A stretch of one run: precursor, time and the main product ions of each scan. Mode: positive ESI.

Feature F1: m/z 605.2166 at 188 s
Peak	Product m/z	norm. int.
1	151.0636	30
2	178.9902	23
3	207.1387	34
4	209.1458	26
5	234.0173	36
6	235.0324	30
7	267.1574	37
8	287.1480	23
9	296.1519	35
10	309.1742	40
11	337.1074	31
12	350.9469	27
13	351.1446	24
14	363.9249	30
15	365.1219	26
16	365.1539	67
17	366.0390	26
18	389.1335	28
19	393.2196	26
20	432.2040	36
21	442.1333	25
22	465.2964	22
23	471.2444	8
24	515.1119	29
25	518.7004	39
26	525.2850	22
27	539.2626	23
28	543.3005	33
29	558.1630	26
30	569.3868	19
31	596.0654	26
32	598.2200	10
33	602.1600	12
34	602.8243	13
35	603.1981	100
36	605.2228	59

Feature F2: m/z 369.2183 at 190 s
Peak	Product m/z	norm. int.
1	105.0358	61
2	119.8938	42
3	154.0360	50
4	162.0600	44
5	181.0790	50
6	209.1117	33
7	228.0971	40
8	233.0810	31
9	237.1185	24
10	252.0739	47
11	269.0123	30
12	270.1389	34
13	277.0830	42
14	279.3505	13
15	281.3434	44
16	294.1419	36
17	303.0772	20
18	310.0890	63
19	329.0153	54
20	331.0872	43
21	335.1704	11
22	339.0551	37
23	351.2236	40
24	351.9962	39
25	352.0970	30
26	353.1548	34
27	361.1213	40
28	367.1335	33
29	367.1650	100
30	367.1929	35
31	367.1997	30
32	367.2392	46

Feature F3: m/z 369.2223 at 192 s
Peak	Product m/z	norm. int.
1	123.9396	5
2	139.0752	24
3	153.1701	40
4	194.0689	29
5	207.0273	22
6	213.0455	31
7	231.0495	13
8	240.8291	21
9	241.1133	33
10	252.0454	40
11	305.1841	36
12	322.0450	13
13	330.2438	22
14	331.2030	10
15	334.1981	21
16	335.2031	29
17	346.1429	41
18	348.6582	29
19	349.1935	34
20	351.2161	19
21	353.2108	25
22	354.1877	23
23	367.0523	24
24	367.1256	100
25	367.1659	39
26	367.1763	50
27	367.2117	41
28	367.6904	14

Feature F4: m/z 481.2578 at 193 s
Peak	Product m/z	norm. int.
1	121.0253	16
2	132.9589	18
3	137.0033	14
4	145.0578	17
5	147.0374	15
6	151.0418	16
7	160.9898	11
8	171.0832	12
9	181.0467	12
10	197.0050	12
11	199.0693	12
12	212.9454	17
13	235.0936	16
14	250.0616	15
15	255.1260	14
16	265.1413	12
17	267.1609	24
18	271.0627	11
19	271.0889	17
20	301.1050	14
21	304.1346	10
22	313.0926	13
23	315.1315	15
24	319.2185	12
25	325.0951	12
26	338.0988	15
27	346.4205	23
28	361.0906	11
29	373.1411	13
30	389.1692	15
31	403.1330	11
32	433.1483	12
33	434.1680	10
34	478.1964	12
35	479.5204	13
36	481.2638	100

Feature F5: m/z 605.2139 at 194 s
Peak	Product m/z	norm. int.
1	76.9104	12
2	82.1188	12
3	89.0594	10
4	189.0388	12
5	192.9917	8
6	215.0273	13
7	235.0876	8
8	251.0667	10
9	251.0888	8
10	261.1099	8
11	263.1229	9
12	265.1358	10
13	267.1546	12
14	268.1119	8
15	293.1935	13
16	307.1412	9
17	309.1730	10
18	321.1276	11
19	323.1531	10
20	325.1687	8
21	365.1985	10
22	367.2286	8
23	408.9124	10
24	417.0870	7
25	426.0858	7
26	429.2181	8
27	445.2363	8
28	455.1138	11
29	513.0999	9
30	539.1617	7
31	549.2045	10
32	587.2933	9
33	600.2673	10
34	602.7227	10
35	603.1931	17
36	605.2227	100

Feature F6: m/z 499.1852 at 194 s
Peak	Product m/z	norm. int.
1	96.8898	41
2	107.0588	36
3	109.0408	36
4	117.0730	40
5	142.0247	31
6	155.9165	46
7	175.0080	36
8	181.0466	92
9	185.1295	29
10	197.0805	35
11	198.1801	16
12	199.0553	29
13	207.0416	35
14	237.0632	34
15	253.1048	34
16	259.0738	20
17	269.1721	32
18	278.9911	30
19	293.1356	26
20	306.0921	27
21	328.1564	44
22	332.0511	37
23	340.6510	23
24	343.1093	17
25	346.1206	15
26	415.1706	36
27	418.1567	23
28	420.1453	26
29	420.1779	23
30	425.0880	21
31	442.1088	36
32	458.7941	33
33	478.1531	16
34	489.9367	18
35	497.1430	21
36	499.1910	100

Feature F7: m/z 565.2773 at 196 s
Peak	Product m/z	norm. int.
1	114.9742	16
2	133.0280	16
3	169.0691	15
4	181.0538	15
5	199.0555	12
6	207.0961	12
7	225.1100	12
8	236.0531	17
9	238.0112	12
10	247.0964	12
11	255.1199	14
12	261.1187	16
13	265.1027	12
14	267.1580	14
15	271.0663	13
16	283.1490	13
17	284.1379	13
18	300.2081	12
19	307.1404	12
20	321.1315	12
21	323.1648	12
22	339.0661	18
23	365.1302	15
24	391.1275	16
25	391.3755	13
26	395.1647	14
27	406.7141	16
28	426.2545	12
29	478.2318	18
30	485.0372	12
31	534.6608	18
32	547.3826	14
33	559.1662	16
34	562.7631	16
35	563.1387	20
36	565.2821	100

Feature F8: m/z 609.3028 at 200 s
Peak	Product m/z	norm. int.
1	112.9134	45
2	177.1129	37
3	181.0461	50
4	182.0902	39
5	217.9912	39
6	249.0243	37
7	265.1092	39
8	281.1431	47
9	293.1460	41
10	296.0943	40
11	307.1547	55
12	309.1259	73
13	309.1644	35
14	325.1690	45
15	337.1338	38
16	339.1761	36
17	351.1743	61
18	353.2073	39
19	357.1759	35
20	365.1387	53
21	367.1833	61
22	369.2200	39
23	382.1925	34
24	383.1036	39
25	409.1341	34
26	453.8115	46
27	463.3803	39
28	470.1357	37
29	531.0726	48
30	542.1287	47
31	548.0488	49
32	566.8500	42
33	584.8030	39
34	588.3461	34
35	600.3311	40
36	607.2263	100

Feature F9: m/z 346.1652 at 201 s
Peak	Product m/z	norm. int.
1	106.0419	26
2	137.0616	100
3	138.0725	31
4	158.9886	21
5	163.0662	19
6	164.0832	18
7	167.1132	17
8	171.0860	33
9	174.1954	21
10	175.0371	30
11	177.1103	31
12	181.0608	28
13	182.0526	20
14	183.0934	16
15	200.0592	18
16	215.1179	27
17	222.1159	16
18	235.0939	23
19	243.1172	17
20	259.0869	19
21	273.1940	21
22	283.1256	20
23	284.0608	24
24	285.2798	18
25	291.0981	19
26	295.1352	15
27	300.1116	23
28	303.0877	18
29	304.0854	26
30	311.1835	20
31	313.1422	16
32	327.1645	19
33	327.2021	16
34	329.1959	25
35	344.2336	24
36	344.2682	17

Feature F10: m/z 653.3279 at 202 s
Peak	Product m/z	norm. int.
1	162.0345	30
2	177.0545	42
3	181.0505	41
4	194.0549	30
5	209.0712	30
6	235.0570	37
7	253.0447	27
8	255.0179	31
9	264.0729	28
10	265.1316	36
11	297.1155	34
12	322.1662	33
13	331.0760	30
14	337.0713	30
15	337.1407	28
16	351.1823	48
17	353.1881	34
18	365.1413	29
19	365.1907	32
20	369.2309	28
21	371.1561	30
22	381.0995	37
23	385.2215	31
24	399.1904	29
25	411.2056	39
26	417.1234	37
27	418.0956	31
28	467.2180	32
29	491.1709	45
30	496.7801	30
31	505.1194	29
32	520.6066	33
33	556.0778	43
34	559.1798	35
35	561.2856	29
36	653.3356	100

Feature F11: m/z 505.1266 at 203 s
Peak	Product m/z	norm. int.
1	90.9135	9
2	133.0973	14
3	149.0962	7
4	155.9166	10
5	165.1225	8
6	173.1305	8
7	177.1129	8
8	193.1525	7
9	199.1060	8
10	209.1527	18
11	213.1781	8
12	227.1512	10
13	238.9979	8
14	249.1436	7
15	251.1268	8
16	262.1167	7
17	265.0930	9
18	267.1430	7
19	279.0778	7
20	281.1398	8
21	289.7786	7
22	292.1280	7
23	326.0508	7
24	360.1725	7
25	371.2255	8
26	373.0877	11
27	408.0397	9
28	417.1930	8
29	427.1262	8
30	442.2765	7
31	456.1677	7
32	459.2194	8
33	476.1665	9
34	477.8618	10
35	502.1362	10
36	505.1323	100

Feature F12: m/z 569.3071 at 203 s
Peak	Product m/z	norm. int.
1	118.0291	34
2	123.0438	24
3	133.0785	37
4	167.0640	31
5	181.0469	30
6	193.0886	29
7	206.0520	39
8	210.9954	40
9	219.1476	30
10	247.1214	35
11	255.0436	28
12	259.0708	21
13	261.1445	39
14	267.1530	23
15	269.1233	31
16	278.0945	28
17	281.0263	29
18	292.0667	31
19	293.1255	29
20	305.1459	29
21	323.1390	31
22	327.1514	32
23	338.0772	29
24	343.1059	26
25	361.1478	23
26	387.1224	30
27	450.2695	31
28	462.7506	28
29	479.1245	31
30	489.1576	24
31	519.1912	22
32	526.7195	29
33	551.3246	25
34	553.1066	29
35	567.6701	26
36	569.3137	100

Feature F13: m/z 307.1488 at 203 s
Peak	Product m/z	norm. int.
1	87.9005	12
2	105.0675	20
3	147.0376	25
4	165.0457	18
5	171.0235	23
6	192.9780	13
7	199.8678	20
8	204.8452	13
9	221.1173	22
10	232.0732	22
11	245.1510	16
12	249.1154	24
13	251.1142	18
14	257.0660	22
15	268.0664	20
16	271.1297	22
17	272.1291	11
18	272.9111	9
19	288.1343	11
20	289.1284	15
21	293.1630	19
22	294.8797	16
23	305.1343	22
24	307.1525	100

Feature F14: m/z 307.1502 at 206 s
Peak	Product m/z	norm. int.
1	127.0724	24
2	129.0381	14
3	141.9869	27
4	147.0014	20
5	151.0419	22
6	155.0753	24
7	167.0900	9
8	171.1823	7
9	174.9897	16
10	178.0731	28
11	193.0803	23
12	203.1140	5
13	233.0871	28
14	234.0788	18
15	247.0651	22
16	249.1154	26
17	249.1594	16
18	252.0897	31
19	253.0893	12
20	253.1748	16
21	254.1449	14
22	255.1549	21
23	255.8198	14
24	271.1810	7
25	279.0878	19
26	282.1887	19
27	289.1454	19
28	305.1529	19
29	307.1489	100

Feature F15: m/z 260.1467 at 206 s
Peak	Product m/z	norm. int.
1	82.0341	19
2	105.0705	27
3	141.1178	20
4	143.1013	24
5	155.1075	20
6	160.0616	25
7	160.9723	29
8	169.2115	19
9	171.1055	23
10	172.0558	19
11	173.0651	12
12	186.0760	30
13	188.0687	6
14	196.0704	23
15	204.1024	29
16	205.0931	27
17	216.2111	11
18	217.0870	11
19	224.1196	23
20	226.2492	22
21	227.1573	47
22	228.0701	34
23	238.9764	17
24	241.1629	14
25	245.0762	19
26	245.1393	20
27	260.1474	100

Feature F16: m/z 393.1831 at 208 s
Peak	Product m/z	norm. int.
1	121.0957	33
2	132.8744	60
3	133.0603	60
4	137.0945	61
5	153.9918	39
6	163.0753	67
7	167.0620	54
8	184.0969	75
9	191.0642	16
10	220.0682	74
11	257.1111	46
12	259.0872	70
13	267.1617	51
14	315.0935	77
15	317.1460	100
16	329.1711	51
17	330.1794	72
18	342.0602	97
19	357.1012	68
20	357.1989	58
21	360.1731	18
22	368.1607	97
23	385.1092	98
24	391.2186	49

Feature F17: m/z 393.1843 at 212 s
Peak	Product m/z	norm. int.
1	109.0304	35
2	129.0770	27
3	190.0390	22
4	199.0975	31
5	217.0722	33
6	246.1086	29
7	260.1450	30
8	264.1377	22
9	301.0983	24
10	303.3439	23
11	311.0710	10
12	316.1678	33
13	348.2197	33
14	350.0644	27
15	350.2208	22
16	352.8891	24
17	375.1394	42
18	377.1776	23
19	377.3130	23
20	389.3108	12
21	391.1784	22
22	391.2729	6
23	393.1884	100

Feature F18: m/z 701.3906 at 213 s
Peak	Product m/z	norm. int.
1	88.0124	38
2	137.0568	46
3	178.0755	35
4	211.8604	35
5	229.1351	46
6	239.1514	29
7	243.0982	27
8	262.1711	35
9	279.0940	30
10	281.1093	36
11	301.6785	27
12	320.1579	35
13	361.1094	29
14	361.1699	35
15	369.1990	45
16	381.1848	34
17	389.1926	45
18	423.2025	35
19	433.0570	36
20	441.2133	39
21	445.1813	30
22	458.2780	35
23	489.1833	32
24	493.1444	27
25	493.2239	31
26	546.3345	29
27	558.0881	27
28	574.7046	39
29	589.6977	37
30	603.2108	29
31	613.3279	29
32	633.8394	39
33	669.3602	30
34	698.3919	45
35	699.2180	37
36	701.3980	100

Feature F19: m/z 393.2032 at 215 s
Peak	Product m/z	norm. int.
1	75.8718	61
2	119.0979	69
3	166.9302	74
4	167.0667	61
5	192.0829	86
6	211.0909	86
7	214.1320	63
8	227.1479	61
9	229.0838	74
10	231.1248	71
11	233.1262	55
12	241.1377	84
13	245.1257	60
14	248.1922	63
15	249.1118	74
16	250.1212	69
17	263.8011	66
18	289.0983	87
19	295.1117	73
20	297.0261	100
21	308.7650	68
22	314.1639	89
23	323.1456	63
24	329.3289	58
25	341.2056	58
26	355.2069	65
27	357.2166	58
28	375.1853	65
29	377.2584	61
30	378.1907	60
31	382.7173	79
32	391.1796	82
33	391.2130	86

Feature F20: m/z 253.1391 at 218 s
Peak	Product m/z	norm. int.
1	83.0285	5
2	96.9975	15
3	128.0028	16
4	130.0534	11
5	133.0898	14
6	134.0398	15
7	137.1034	25
8	141.8705	14
9	144.9931	21
10	169.0534	19
11	175.1474	17
12	177.1100	19
13	178.9238	13
14	187.1470	17
15	191.1407	15
16	193.1216	15
17	197.8075	18
18	210.9518	17
19	212.1474	5
20	219.0884	12
21	233.0594	14
22	235.0081	19
23	235.1271	18
24	236.1568	18
25	237.2193	21
26	247.8255	11
27	248.8073	12
28	249.8979	15
29	251.1170	9
30	251.1611	13
31	253.1404	100

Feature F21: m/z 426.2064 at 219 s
Peak	Product m/z	norm. int.
1	111.0890	42
2	119.0843	31
3	130.1600	35
4	138.0605	31
5	139.0351	36
6	139.1126	42
7	154.0925	41
8	191.8016	32
9	202.1079	37
10	203.1080	37
11	209.1862	40
12	220.1383	30
13	225.1096	30
14	228.0817	39
15	267.1542	33
16	272.0924	47
17	273.0421	32
18	276.7546	40
19	283.1452	31
20	292.6856	29
21	301.0288	49
22	309.1288	28
23	324.1983	36
24	325.1487	41
25	335.1334	38
26	346.4091	31
27	406.2197	40
28	409.2017	30
29	415.2214	100
30	415.7137	49
31	416.2292	33
32	416.7167	42
33	423.2097	89
34	423.7180	38

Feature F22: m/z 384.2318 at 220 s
Peak	Product m/z	norm. int.
1	125.0988	41
2	133.1012	75
3	135.1180	61
4	147.1122	99
5	167.0614	55
6	167.1695	57
7	183.0688	52
8	185.1050	81
9	197.1055	77
10	207.0729	61
11	214.1495	62
12	221.1347	80
13	222.0800	59
14	235.0905	77
15	239.0191	57
16	271.1675	45
17	272.1582	65
18	281.1127	77
19	283.1419	77
20	309.2619	43
21	329.1629	64
22	329.6614	61
23	331.2353	80
24	340.2140	54
25	346.2944	59
26	349.2452	62
27	361.0300	64
28	365.1754	61
29	367.1864	71
30	367.2255	65
31	381.2001	54
32	382.1914	100
33	382.2252	59
34	382.6629	48

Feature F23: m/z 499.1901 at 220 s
Peak	Product m/z	norm. int.
1	109.0240	23
2	127.0386	23
3	139.0352	23
4	140.0485	22
5	151.0353	37
6	161.0554	19
7	173.0543	27
8	235.0234	25
9	239.0622	29
10	239.1268	23
11	243.1789	27
12	253.1428	22
13	255.1163	18
14	258.1966	18
15	271.0921	24
16	279.1505	18
17	283.1548	24
18	317.2726	25
19	329.0942	21
20	337.0967	21
21	347.1060	22
22	349.3606	22
23	359.1679	30
24	406.1570	31
25	410.1123	25
26	427.1831	25
27	428.1134	28
28	441.2635	18
29	445.2696	20
30	457.0262	18
31	481.2522	21
32	484.9970	23
33	497.1726	19
34	497.2547	25
35	497.3301	27
36	499.1960	100

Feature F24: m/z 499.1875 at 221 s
Peak	Product m/z	norm. int.
1	126.1094	7
2	151.0385	17
3	185.0773	9
4	193.0498	8
5	249.0556	8
6	253.0671	7
7	273.1971	9
8	277.3480	9
9	283.1523	8
10	295.0845	8
11	299.1433	8
12	303.0945	7
13	309.7314	7
14	332.1454	7
15	333.1111	7
16	343.0984	9
17	345.1106	7
18	349.1943	9
19	349.3386	10
20	352.1417	8
21	359.1834	7
22	379.6944	10
23	381.8772	7
24	385.1084	7
25	385.1631	9
26	387.1108	9
27	394.1207	10
28	401.1057	11
29	421.2150	7
30	434.1766	7
31	468.7167	10
32	491.0653	10
33	497.1762	13
34	497.2894	8
35	497.3144	9
36	499.1890	100

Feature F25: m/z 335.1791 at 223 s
Peak	Product m/z	norm. int.
1	117.0730	19
2	119.0497	15
3	134.9563	10
4	135.0303	16
5	147.0399	19
6	147.1872	19
7	149.1423	14
8	163.0343	15
9	163.0750	19
10	181.0495	15
11	194.0855	19
12	200.1802	22
13	202.0289	9
14	205.1268	19
15	225.1451	18
16	229.1232	16
17	234.0725	18
18	250.3167	7
19	252.1402	14
20	260.1995	16
21	265.0636	11
22	273.0753	16
23	277.1028	17
24	280.1993	22
25	284.1210	16
26	287.1215	16
27	289.0978	16
28	297.1053	17
29	302.1906	12
30	318.6748	23
31	333.1292	8
32	333.1619	17
33	335.1794	100

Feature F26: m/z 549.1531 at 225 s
Peak	Product m/z	norm. int.
1	141.0962	17
2	147.1169	12
3	181.1242	11
4	182.0522	13
5	199.0634	12
6	217.0836	18
7	233.0714	11
8	233.1504	14
9	234.1239	14
10	267.0696	16
11	267.9550	18
12	279.0605	16
13	293.0772	20
14	300.0591	12
15	315.1594	12
16	321.1021	11
17	325.1881	14
18	332.8199	13
19	337.0980	26
20	338.1073	31
21	339.1057	26
22	340.2098	12
23	352.1598	17
24	363.0217	12
25	365.1413	61
26	367.1327	12
27	367.2128	16
28	369.1950	12
29	390.1550	16
30	424.2179	15
31	436.1688	14
32	494.2408	19
33	533.0915	12
34	535.2996	16
35	540.7426	13
36	549.1547	100

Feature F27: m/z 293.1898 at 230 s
Peak	Product m/z	norm. int.
1	93.0725	14
2	105.0726	19
3	110.0073	13
4	140.0582	16
5	149.1043	21
6	159.1191	15
7	171.1120	16
8	192.0446	12
9	195.1324	15
10	202.1255	14
11	211.1252	19
12	211.1892	15
13	212.0953	18
14	219.1299	17
15	220.1328	20
16	230.1106	14
17	237.1062	12
18	239.1087	13
19	245.0544	15
20	247.1339	20
21	248.1064	16
22	250.9817	17
23	255.2757	14
24	262.1973	17
25	264.0699	15
26	277.1824	15
27	279.6902	48
28	280.1917	30
29	280.6994	14
30	284.1480	15
31	291.2000	18
32	293.1935	100

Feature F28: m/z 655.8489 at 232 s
Peak	Product m/z	norm. int.
1	155.0604	58
2	184.0701	68
3	213.0850	53
4	231.0616	80
5	241.8092	68
6	251.1362	56
7	309.1923	76
8	312.2095	53
9	323.1675	61
10	341.1325	56
11	343.1132	55
12	371.2254	55
13	382.1613	56
14	387.7534	77
15	398.2965	82
16	415.1302	77
17	415.1734	100
18	428.1386	68
19	431.2453	65
20	437.2136	58
21	458.0954	100
22	467.3174	73
23	471.6991	74
24	477.2094	65
25	490.2542	76
26	520.6070	56
27	553.3171	67
28	601.2237	82
29	634.6924	62
30	639.2787	65
31	641.3336	55
32	652.3618	61
33	652.8163	62
34	652.8588	62
35	653.2730	62
36	653.3519	64

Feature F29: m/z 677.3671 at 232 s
Peak	Product m/z	norm. int.
1	229.0751	15
2	289.1013	17
3	289.1419	15
4	299.0883	17
5	306.9146	18
6	316.0829	21
7	329.1416	18
8	332.0948	17
9	335.1833	16
10	336.1914	14
11	337.1024	14
12	349.1962	16
13	351.3094	16
14	353.1210	16
15	353.1921	14
16	367.2137	18
17	391.1668	17
18	437.2552	15
19	453.6503	17
20	483.1453	15
21	522.5298	29
22	537.2457	14
23	543.1671	15
24	553.6309	17
25	579.8030	20
26	598.7130	18
27	600.7114	15
28	611.8459	22
29	639.7343	16
30	645.2408	15
31	658.1364	14
32	666.3568	18
33	666.3931	22
34	674.8560	56
35	675.3789	16
36	677.3632	100

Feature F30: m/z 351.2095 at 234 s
Peak	Product m/z	norm. int.
1	111.0829	8
2	129.0929	8
3	138.0701	8
4	143.1108	7
5	167.0642	8
6	180.9290	8
7	181.9236	8
8	189.8361	9
9	205.1330	7
10	209.9299	8
11	232.0338	8
12	235.1091	9
13	237.0909	7
14	239.0932	8
15	241.0546	8
16	268.1446	8
17	275.1284	5
18	286.1073	6
19	291.1452	7
20	293.1339	6
21	318.1031	7
22	318.1741	8
23	319.2010	7
24	320.0941	9
25	331.1994	8
26	334.2090	7
27	349.1043	6
28	349.1541	7
29	349.2026	15
30	351.2147	100

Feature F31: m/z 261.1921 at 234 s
Peak	Product m/z	norm. int.
1	106.1341	11
2	108.9992	16
3	118.9173	11
4	121.0626	14
5	147.1341	20
6	148.1208	10
7	160.0896	19
8	160.8662	11
9	165.0457	15
10	165.8880	16
11	174.0929	18
12	177.1208	13
13	191.1464	15
14	201.0231	18
15	202.1224	19
16	205.1331	29
17	207.1333	13
18	215.1558	16
19	217.1544	16
20	218.1469	12
21	222.1158	13
22	223.0779	13
23	224.8174	10
24	225.1458	14
25	236.0011	19
26	236.1540	15
27	241.0392	7
28	241.1288	15
29	243.1078	13
30	243.1761	14
31	245.1634	4
32	246.1555	13
33	259.0867	16
34	259.1156	26
35	261.1940	100

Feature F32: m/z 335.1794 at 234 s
Peak	Product m/z	norm. int.
1	93.0668	29
2	141.0894	22
3	189.1374	40
4	207.1104	20
5	219.0886	33
6	220.9397	24
7	223.0809	21
8	224.1017	28
9	224.1762	42
10	244.9952	27
11	250.1405	21
12	259.0835	10
13	273.1445	20
14	289.1791	27
15	315.0929	37
16	315.1494	22
17	318.1315	22
18	320.1832	22
19	331.7430	17
20	333.1646	23
21	335.1824	100

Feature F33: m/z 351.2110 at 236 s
Peak	Product m/z	norm. int.
1	91.0369	9
2	93.1283	7
3	145.0700	6
4	147.9271	5
5	156.1528	8
6	205.0817	9
7	229.0661	8
8	235.0929	15
9	242.9310	9
10	251.0827	9
11	251.1205	9
12	251.1426	8
13	277.0996	6
14	283.0821	7
15	291.1185	9
16	291.7199	3
17	292.2709	5
18	293.1324	5
19	307.1449	8
20	316.1290	8
21	319.2118	8
22	335.1340	7
23	341.7946	7
24	347.9748	4
25	349.1267	7
26	349.1602	11
27	349.1961	27
28	351.2115	100

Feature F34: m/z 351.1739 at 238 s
Peak	Product m/z	norm. int.
1	81.0491	55
2	113.0847	69
3	116.0673	52
4	144.0504	58
5	153.0493	46
6	171.0989	48
7	173.0484	89
8	175.1027	55
9	201.1246	48
10	213.1110	66
11	225.1576	43
12	233.7467	53
13	235.0845	43
14	235.8358	60
15	237.0907	46
16	249.0335	53
17	252.8548	48
18	285.1686	46
19	287.1956	58
20	292.0120	42
21	293.1725	55
22	296.2413	61
23	300.3423	52
24	301.0153	43
25	301.0671	59
26	312.1456	46
27	313.1948	46
28	314.1783	47
29	317.0707	75
30	317.2373	61
31	330.1460	64
32	333.1763	46
33	333.2126	54
34	336.8703	53
35	337.2175	49
36	349.1911	100

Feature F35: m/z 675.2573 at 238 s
Peak	Product m/z	norm. int.
1	125.0591	12
2	131.0434	13
3	136.0775	12
4	137.0520	12
5	141.0560	13
6	151.0383	100
7	153.0487	13
8	169.0460	12
9	181.0497	25
10	185.1022	15
11	191.0925	15
12	193.0993	14
13	216.7553	13
14	219.1118	12
15	237.0444	13
16	257.1070	13
17	270.1588	12
18	277.0743	13
19	291.0805	23
20	295.1252	13
21	296.0766	15
22	307.1547	15
23	313.0888	90
24	314.0906	19
25	327.1524	21
26	336.1908	12
27	337.0892	13
28	353.1503	13
29	365.1980	12
30	366.1647	12
31	435.1676	13
32	466.5122	14
33	519.3035	12
34	597.6798	13
35	650.8435	13
36	651.6206	15

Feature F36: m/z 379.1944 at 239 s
Peak	Product m/z	norm. int.
1	105.0642	47
2	127.0789	37
3	137.0264	53
4	177.0596	43
5	183.0364	58
6	197.0607	37
7	212.0429	55
8	213.1050	57
9	216.8549	40
10	223.1310	65
11	225.0647	43
12	225.1095	44
13	227.1268	37
14	245.0446	45
15	245.1536	37
16	247.1240	42
17	248.1030	52
18	249.1400	40
19	263.0450	43
20	279.1537	39
21	285.0641	43
22	294.1584	61
23	295.1492	40
24	335.2244	46
25	340.4154	57
26	341.1981	43
27	349.1520	46
28	358.1952	43
29	359.2620	39
30	360.2738	61
31	366.1076	49
32	370.1709	61
33	377.1635	45
34	377.1934	100
35	377.2361	60
36	377.2969	38

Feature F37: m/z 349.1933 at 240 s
Peak	Product m/z	norm. int.
1	125.0565	57
2	131.0541	89
3	139.0728	100
4	185.0943	85
5	201.8846	72
6	216.0967	98
7	219.0620	92
8	228.8611	64
9	243.1573	62
10	249.1528	81
11	251.7199	23
12	258.0816	62
13	259.1731	75
14	261.1442	58
15	271.1447	98
16	273.1476	66
17	278.0477	81
18	291.1521	72
19	293.1389	75
20	300.0733	66
21	307.9684	62
22	311.0708	51
23	322.1591	70
24	330.1604	92
25	333.2017	60
26	347.1886	77

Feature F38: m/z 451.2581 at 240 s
Peak	Product m/z	norm. int.
1	111.8456	44
2	115.9472	38
3	121.0253	49
4	126.0155	51
5	193.0857	46
6	197.1084	43
7	199.0188	40
8	199.1198	38
9	205.0844	40
10	208.9907	40
11	209.0856	42
12	225.1008	40
13	227.1390	45
14	231.1249	44
15	234.0724	39
16	234.8496	58
17	249.1474	87
18	251.1297	38
19	267.1641	42
20	270.0838	41
21	279.0975	36
22	283.0918	38
23	291.0978	51
24	295.1837	41
25	303.9542	37
26	331.6521	51
27	333.1290	35
28	339.1904	53
29	340.1367	38
30	371.2404	48
31	372.1038	45
32	383.1772	36
33	383.2083	45
34	393.2359	42
35	410.2214	37
36	449.2424	100

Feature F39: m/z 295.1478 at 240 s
Peak	Product m/z	norm. int.
1	114.9549	29
2	121.1063	35
3	125.1278	48
4	133.0531	41
5	139.0751	32
6	139.1104	32
7	153.0543	35
8	157.7985	28
9	171.0572	28
10	195.1044	43
11	202.9182	5
12	203.0628	47
13	209.1288	29
14	214.2311	44
15	219.1233	34
16	239.0315	31
17	239.2408	37
18	252.0484	50
19	257.2190	39
20	257.2477	30
21	259.1731	9
22	279.1107	35
23	288.2455	23
24	293.1377	41
25	293.1660	63
26	293.2071	33
27	295.1487	100

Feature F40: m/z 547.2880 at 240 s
Peak	Product m/z	norm. int.
1	121.0997	43
2	134.1020	50
3	152.1936	38
4	173.9012	56
5	220.1385	48
6	220.9987	46
7	241.0699	37
8	243.0890	41
9	245.1508	44
10	252.0958	42
11	269.1002	37
12	291.1963	36
13	300.0871	43
14	305.8797	54
15	311.0252	47
16	317.1133	45
17	321.1738	38
18	337.1012	56
19	342.8770	38
20	377.1427	44
21	400.1056	36
22	434.2095	56
23	450.1761	36
24	454.0527	41
25	482.9655	52
26	488.6598	41
27	495.2065	42
28	498.9340	56
29	503.9481	51
30	526.9794	43
31	541.3220	47
32	544.1551	40
33	544.7421	55
34	545.1956	38
35	545.3769	41
36	547.2924	100

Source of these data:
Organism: Homo sapiens
Mass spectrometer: maXis
Method: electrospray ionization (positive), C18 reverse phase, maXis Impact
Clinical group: healthy
Material: skin swab
Extract: ethanol-water (1:1)
Data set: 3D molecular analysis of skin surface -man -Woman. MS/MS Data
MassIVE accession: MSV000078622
